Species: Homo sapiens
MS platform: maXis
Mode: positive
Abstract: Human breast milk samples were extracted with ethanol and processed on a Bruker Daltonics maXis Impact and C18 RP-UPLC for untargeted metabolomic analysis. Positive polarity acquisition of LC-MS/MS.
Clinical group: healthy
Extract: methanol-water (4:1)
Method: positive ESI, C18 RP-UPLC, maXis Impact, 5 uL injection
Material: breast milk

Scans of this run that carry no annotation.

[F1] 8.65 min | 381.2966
strong (>30%): 381.2947 203.0214 201.0198 199.0258 191.0004 189.0037 187.0063 185.0113 176.9845 174.9893 170.9958 157.0134 131.0000
medium (5-30%): 167.0343

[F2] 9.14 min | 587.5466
strong (>30%): 587.5450
medium (5-30%): 299.1455 184.0732
weak (<5%): 585.4689 584.5724 570.4258 558.0247 506.3968 449.3136 271.1511 264.2601 177.0573 159.1096

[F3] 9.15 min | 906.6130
strong (>30%): 604.5388 603.5332 305.9830
medium (5-30%): 629.5453 605.5389 601.5157 306.9778 304.0788 303.9813 284.9965 283.9953 265.2544 184.0703 109.1019

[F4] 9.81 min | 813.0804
strong (>30%): 184.0732
medium (5-30%): 795.5850 679.4634 621.4189 563.3818 506.3463 505.3353 447.2841 389.2518 313.1935 185.0769 175.1284 117.0914
weak (<5%): 157.1014

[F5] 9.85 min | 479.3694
strong (>30%): 479.3741 446.4083 309.0982 284.2916 256.2630 253.0360 229.2286 228.2285 201.0916 88.0774
medium (5-30%): 298.3195 242.2577 110.0914 107.0932

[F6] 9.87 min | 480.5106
strong (>30%): 480.5150
medium (5-30%): 284.2933 256.2634
weak (<5%): 310.1190 270.2859 257.2626 237.1187 223.1616 147.0679 139.1116 109.0961

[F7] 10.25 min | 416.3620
strong (>30%): 416.3606 191.1069 151.0752
medium (5-30%): 192.1084 177.0896 165.0934 152.0800 150.0684 149.0966 123.0782
weak (<5%): 359.3240 163.1106 152.1378 135.0833

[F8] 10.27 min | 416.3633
strong (>30%): 151.0748
medium (5-30%): 416.3638 191.1060 177.0913 152.0817 150.0672
weak (<5%): 205.1222 164.0827 153.0854 138.0687 123.0763 122.0720
